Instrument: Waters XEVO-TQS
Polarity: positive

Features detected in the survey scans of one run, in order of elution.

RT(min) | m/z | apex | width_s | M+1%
6.74 | 346.729 | 8.0e6 | 24 | -
6.77 | 91.301 | 1.3e7 | 277 | -
6.77 | 335.513 | 1.1e7 | 38 | -
6.80 | 409.175 | 1.1e7 | 84 | -
6.84 | 281.634 | 2.9e7 | 10 | -
6.84 | 303.248 | 2.7e7 | 8 | -
6.84 | 282.201 | 2.7e7 | 10 | -
6.84 | 302.618 | 2.7e7 | 10 | -
6.84 | 282.264 | 2.7e7 | 10 | -
6.84 | 302.555 | 2.4e7 | 10 | -
6.84 | 132.396 | 2.4e7 | 8 | -
6.84 | 302.492 | 2.4e7 | 10 | -
6.84 | 131.514 | 2.2e7 | 10 | -
6.87 | 300.413 | 2.8e7 | 10 | -
6.87 | 374.140 | 9.4e6 | 36 | -
6.90 | 346.666 | 9.9e6 | 40 | -
6.97 | 376.976 | 2.9e7 | 12 | -
6.97 | 376.850 | 2.7e7 | 12 | -
6.97 | 377.165 | 2.7e7 | 12 | -
6.97 | 376.787 | 2.7e7 | 14 | -
6.97 | 377.102 | 2.7e7 | 12 | -
6.97 | 376.913 | 2.6e7 | 14 | -
6.97 | 377.228 | 2.6e7 | 12 | -
6.97 | 376.598 | 2.6e7 | 14 | -
6.97 | 377.291 | 2.5e7 | 12 | -
6.97 | 376.724 | 2.4e7 | 12 | -
6.97 | 376.661 | 2.3e7 | 18 | -
6.97 | 376.535 | 2.3e7 | 16 | -
6.97 | 377.354 | 2.1e7 | 14 | -
6.97 | 376.472 | 1.9e7 | 18 | -
6.97 | 376.409 | 1.1e7 | 10 | -
7.07 | 151.619 | 2.7e7 | 8 | -
7.17 | 303.059 | 2.1e7 | 8 | -
7.17 | 320.263 | 2.0e7 | 10 | -
7.17 | 319.822 | 2.0e7 | 10 | -
7.17 | 282.075 | 2.0e7 | 16 | -
7.17 | 282.138 | 1.9e7 | 12 | -
7.17 | 302.996 | 1.9e7 | 8 | -
7.17 | 319.696 | 1.9e7 | 8 | -
7.17 | 320.011 | 1.8e7 | 12 | -
7.17 | 281.760 | 1.8e7 | 12 | -
7.17 | 281.697 | 1.8e7 | 12 | -
7.17 | 320.389 | 1.7e7 | 10 | -
7.17 | 319.759 | 1.7e7 | 8 | -
7.17 | 320.956 | 1.6e7 | 8 | -
7.17 | 320.326 | 1.6e7 | 8 | -
7.17 | 320.893 | 1.6e7 | 8 | -
7.17 | 321.082 | 1.6e7 | 8 | -
7.17 | 320.452 | 1.6e7 | 8 | -
7.17 | 320.767 | 1.5e7 | 8 | -
7.17 | 321.019 | 1.5e7 | 10 | -
7.17 | 320.515 | 1.5e7 | 8 | -
7.17 | 320.641 | 1.5e7 | 10 | -
7.17 | 320.704 | 1.5e7 | 8 | -
7.17 | 321.208 | 1.4e7 | 8 | -
7.17 | 321.145 | 1.3e7 | 10 | -
7.17 | 320.830 | 1.3e7 | 8 | -
7.20 | 348.116 | 1.2e7 | 239 | -
7.20 | 348.494 | 1.1e7 | 243 | -
7.20 | 348.557 | 1.1e7 | 205 | -
7.24 | 348.242 | 1.1e7 | 245 | -
7.24 | 348.179 | 1.1e7 | 253 | -
7.24 | 268.589 | 1.0e7 | 241 | -
7.24 | 401.866 | 1.0e7 | 231 | -
7.24 | 389.137 | 9.0e6 | 229 | -
7.27 | 488.063 | 1.4e7 | 227 | 86
7.27 | 488.189 | 1.2e7 | 213 | -
7.27 | 488.126 | 1.2e7 | 217 | -
7.27 | 488.378 | 1.2e7 | 225 | -
7.27 | 325.745 | 1.2e7 | 241 | -
7.27 | 335.198 | 1.2e7 | 241 | -
7.27 | 335.387 | 1.1e7 | 235 | -
7.27 | 327.510 | 9.9e6 | 281 | -
7.27 | 335.008 | 9.8e6 | 235 | -
7.27 | 389.200 | 9.3e6 | 225 | -
7.27 | 389.452 | 8.6e6 | 229 | -
7.30 | 488.000 | 1.3e7 | 227 | -
7.30 | 488.252 | 1.2e7 | 233 | -
7.30 | 488.315 | 1.2e7 | 225 | -
7.30 | 345.721 | 1.1e7 | 259 | -
7.30 | 267.706 | 1.1e7 | 209 | -
7.30 | 374.203 | 1.0e7 | 229 | -
7.30 | 374.392 | 9.4e6 | 229 | -
7.30 | 374.014 | 9.3e6 | 237 | -
7.30 | 90.608 | 8.8e6 | 229 | -
7.34 | 402.370 | 1.2e7 | 231 | -
7.34 | 460.781 | 1.1e7 | 227 | -
7.34 | 374.518 | 9.0e6 | 178 | -
7.34 | 389.515 | 8.9e6 | 219 | -
7.34 | 460.907 | 8.7e6 | 221 | -
7.34 | 345.658 | 8.5e6 | 245 | -
7.37 | 346.792 | 8.3e6 | 126 | -
7.37 | 373.825 | 7.8e6 | 239 | -
7.37 | 335.576 | 7.4e6 | 245 | -
7.37 | 376.157 | 7.2e6 | 8 | -
7.40 | 460.718 | 1.2e7 | 239 | -
7.40 | 347.927 | 1.2e7 | 249 | -
7.40 | 347.989 | 1.1e7 | 245 | -
7.40 | 347.800 | 1.1e7 | 253 | -
7.40 | 401.803 | 9.7e6 | 168 | -
7.40 | 388.948 | 9.1e6 | 231 | -
7.40 | 347.170 | 8.7e6 | 12 | -
7.40 | 241.364 | 8.4e6 | 243 | -
7.40 | 347.233 | 8.2e6 | 209 | -
7.40 | 346.981 | 8.0e6 | 243 | -
7.40 | 347.044 | 7.8e6 | 249 | -
7.40 | 241.112 | 7.4e6 | 235 | -
7.44 | 409.238 | 1.4e7 | 215 | -
7.44 | 409.364 | 1.3e7 | 118 | -
7.44 | 409.049 | 1.3e7 | 201 | -
7.44 | 408.608 | 1.3e7 | 48 | -
7.44 | 402.181 | 1.2e7 | 211 | -
7.44 | 362.861 | 1.1e7 | 237 | 70
7.44 | 409.427 | 1.1e7 | 199 | -
7.44 | 363.113 | 1.1e7 | 209 | -
7.44 | 362.924 | 9.8e6 | 225 | -
7.44 | 388.822 | 9.5e6 | 233 | -
7.44 | 363.176 | 9.2e6 | 14 | -
7.44 | 363.050 | 9.1e6 | 221 | -
7.44 | 363.428 | 9.1e6 | 221 | -
7.44 | 362.987 | 8.6e6 | 223 | -
7.44 | 363.239 | 8.4e6 | 233 | -
7.44 | 327.573 | 8.1e6 | 257 | -
7.44 | 460.844 | 8.0e6 | 233 | -
7.44 | 346.729 | 7.8e6 | 243 | -
7.47 | 374.140 | 9.5e6 | 225 | -
7.47 | 389.074 | 8.7e6 | 223 | -
7.47 | 373.888 | 8.6e6 | 233 | -
7.47 | 212.311 | 7.1e6 | 118 | -
7.50 | 389.389 | 8.7e6 | 227 | -
7.50 | 347.674 | 7.8e6 | 265 | -
7.50 | 212.122 | 7.6e6 | 76 | -
7.50 | 346.918 | 7.5e6 | 100 | -
7.50 | 113.866 | 7.3e6 | 273 | -
7.54 | 348.431 | 1.1e7 | 227 | -
7.54 | 212.438 | 8.6e6 | 86 | -
7.54 | 373.762 | 7.9e6 | 122 | -
7.54 | 376.220 | 6.9e6 | 52 | -
7.57 | 318.057 | 1.9e7 | 8 | -
7.57 | 317.994 | 1.8e7 | 14 | -
7.57 | 317.931 | 1.8e7 | 12 | -
7.57 | 317.679 | 1.8e7 | 8 | -
7.57 | 317.868 | 1.8e7 | 10 | -
7.57 | 318.246 | 1.7e7 | 12 | -
7.57 | 318.120 | 1.7e7 | 12 | -
7.57 | 318.183 | 1.7e7 | 16 | -
7.57 | 317.805 | 1.7e7 | 10 | -
7.57 | 317.742 | 1.7e7 | 10 | -
7.57 | 408.923 | 1.5e7 | 42 | -
7.57 | 318.309 | 1.5e7 | 8 | -
7.57 | 409.112 | 1.5e7 | 34 | -
7.57 | 408.986 | 1.4e7 | 116 | 56
7.57 | 317.616 | 1.4e7 | 8 | -
7.57 | 409.175 | 1.4e7 | 112 | -
7.57 | 409.301 | 1.3e7 | 116 | -
7.57 | 408.671 | 1.2e7 | 122 | -
7.57 | 408.860 | 1.2e7 | 170 | -
7.57 | 408.797 | 1.2e7 | 221 | -
7.57 | 408.734 | 1.1e7 | 245 | -
7.57 | 389.011 | 9.0e6 | 239 | -
7.57 | 408.482 | 8.9e6 | 48 | -
7.60 | 306.525 | 1.0e7 | 249 | -
7.60 | 408.545 | 9.4e6 | 203 | -
7.60 | 373.951 | 9.1e6 | 243 | -
7.60 | 376.346 | 7.6e6 | 54 | -
7.60 | 212.375 | 7.5e6 | 104 | -
7.60 | 212.059 | 6.6e6 | 10 | -
7.60 | 211.996 | 6.6e6 | 66 | -
7.64 | 374.455 | 8.8e6 | 239 | -
7.64 | 241.238 | 8.4e6 | 243 | -
7.64 | 430.158 | 8.3e6 | 211 | -
7.64 | 430.347 | 8.1e6 | 203 | -
7.64 | 91.364 | 7.3e6 | 227 | -
7.67 | 241.427 | 7.3e6 | 142 | -
7.70 | 335.135 | 1.1e7 | 237 | -
7.70 | 335.324 | 1.0e7 | 237 | -
7.70 | 374.266 | 8.9e6 | 251 | -
7.70 | 430.221 | 7.4e6 | 152 | -
7.74 | 429.969 | 7.1e6 | 52 | -
7.74 | 389.578 | 7.0e6 | 205 | -
7.74 | 402.748 | 6.2e6 | 26 | -
7.77 | 488.504 | 1.3e7 | 225 | -
7.77 | 374.329 | 9.9e6 | 233 | -
7.77 | 429.906 | 6.6e6 | 78 | -
7.77 | 374.644 | 6.1e6 | 62 | -
7.77 | 112.857 | 5.1e6 | 18 | -
7.80 | 318.940 | 1.4e7 | 10 | -
7.80 | 327.447 | 1.0e7 | 269 | -
7.80 | 430.032 | 7.2e6 | 227 | -
7.80 | 430.284 | 7.1e6 | 203 | -
7.80 | 498.649 | 5.4e6 | 22 | -
7.84 | 402.496 | 1.2e7 | 229 | -
7.84 | 401.929 | 1.1e7 | 231 | -
7.84 | 335.450 | 1.1e7 | 245 | -
7.84 | 389.326 | 8.6e6 | 237 | -
7.84 | 461.285 | 6.5e6 | 36 | -
7.84 | 328.266 | 5.3e6 | 28 | -
7.87 | 402.685 | 8.3e6 | 209 | -
7.87 | 461.033 | 7.3e6 | 201 | -
7.87 | 363.491 | 7.2e6 | 231 | -
